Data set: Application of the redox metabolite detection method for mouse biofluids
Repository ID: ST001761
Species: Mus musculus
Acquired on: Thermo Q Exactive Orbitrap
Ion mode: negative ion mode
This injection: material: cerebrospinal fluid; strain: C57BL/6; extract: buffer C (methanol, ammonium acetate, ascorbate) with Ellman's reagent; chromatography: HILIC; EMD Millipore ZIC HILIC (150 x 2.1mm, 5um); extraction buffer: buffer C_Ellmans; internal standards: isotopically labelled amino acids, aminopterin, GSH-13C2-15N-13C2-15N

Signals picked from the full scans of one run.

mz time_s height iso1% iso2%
94.981 14 2.4e6 - -
94.981 43 2.5e6 - -
94.981 62 2.3e6 - -
394.965 77 1.4e6 16 -
94.981 110 2.6e6 - -
298.943 112 4.7e6 5 4
283.264 112 2.7e6 18 3
265.148 112 2.2e6 11 3
311.169 112 1.8e6 19 4
297.153 112 1.5e6 19 4
135.971 112 1.3e6 - -
422.996 113 5.6e7 19 8
379.007 113 5.0e7 17 8
226.018 113 1.2e7 9 5
242.013 113 5.5e6 9 4
333.014 113 9.8e6 17 8
350.976 113 8.5e6 13 8
306.985 113 4.3e6 12 9
847.006 113 4.2e6 41 24
347.035 113 1.7e6 15 -
454.969 113 1.3e6 18 6
153.997 115 1.2e7 6 4
227.997 116 2.1e6 - -
364.991 116 2.4e7 16 8
408.981 116 2.3e7 17 8
212.002 116 4.8e6 8 4
832.988 116 3.3e6 38 22
318.998 117 5.7e6 13 18
547.963 119 3.1e6 25 38
171.139 128 3.7e6 11 -
165.041 128 1.3e6 5 7
207.012 143 1.9e6 12 4
503.981 145 3.0e6 23 9
515.981 146 4.5e6 24 8
279.992 146 1.7e6 12 3
560.993 146 1.5e6 24 10
155.986 146 1.8e7 7 32
192.013 146 6.0e6 9 -
236.002 146 3.6e6 11 4
199.976 146 3.2e6 7 32
125.988 146 2.6e6 7 31
381.001 146 2.0e6 18 8
115.076 146 1.9e6 6 -
206.004 146 1.8e6 9 5
161.036 146 1.6e6 7 -
277.029 146 1.5e6 12 4
381.981 155 1.5e7 15 9
605.971 156 1.3e6 28 -
182.987 157 4.4e6 6 4
290.990 157 1.2e6 12 9
94.981 164 2.9e6 - -
91.022 167 1.2e6 - -
170.001 169 3.6e6 7 33
169.992 170 7.4e6 - -
178.992 172 3.9e7 8 4
397.948 172 1.5e6 15 12
120.999 178 7.7e6 - -
446.972 178 7.3e6 17 -
149.998 178 1.6e6 - -
164.989 178 1.4e6 - -
147.020 178 1.3e6 - -
138.020 178 1.3e6 - -
366.971 178 1.2e6 - -
222.982 179 1.1e7 - -
148.994 188 2.2e7 - -
381.971 188 9.7e6 15 7
193.008 188 7.7e6 9 -
290.980 188 1.9e6 13 10
138.020 188 1.3e6 - -
122.991 190 1.3e6 - -
365.977 193 1.7e7 - -
458.911 193 1.5e7 17 16
152.990 193 1.4e7 - -
154.964 193 7.5e6 - -
150.987 193 1.6e6 - -
367.972 193 1.5e6 - -
167.990 194 1.2e6 7 -
274.985 197 5.4e6 15 9
319.971 197 3.4e6 14 12
150.987 197 1.7e6 8 -
135.987 199 1.3e6 - -
154.964 200 2.2e7 - -
148.995 200 2.0e7 - -
410.962 200 1.0e7 15 9
122.991 200 7.8e6 - -
110.991 200 7.7e6 - -
121.000 200 7.3e6 - -
94.981 200 2.7e6 - -
366.981 200 2.4e6 - -
152.990 202 5.1e7 - -
126.969 202 9.8e6 - -
170.010 202 6.1e6 - -
107.992 202 5.7e6 - -
124.994 202 3.9e6 5 -
281.250 202 3.3e6 22 3
279.234 202 1.9e6 20 -
94.981 205 2.7e6 - -
184.969 206 7.0e6 - -
152.995 206 6.1e6 - -
185.968 206 4.9e6 - -
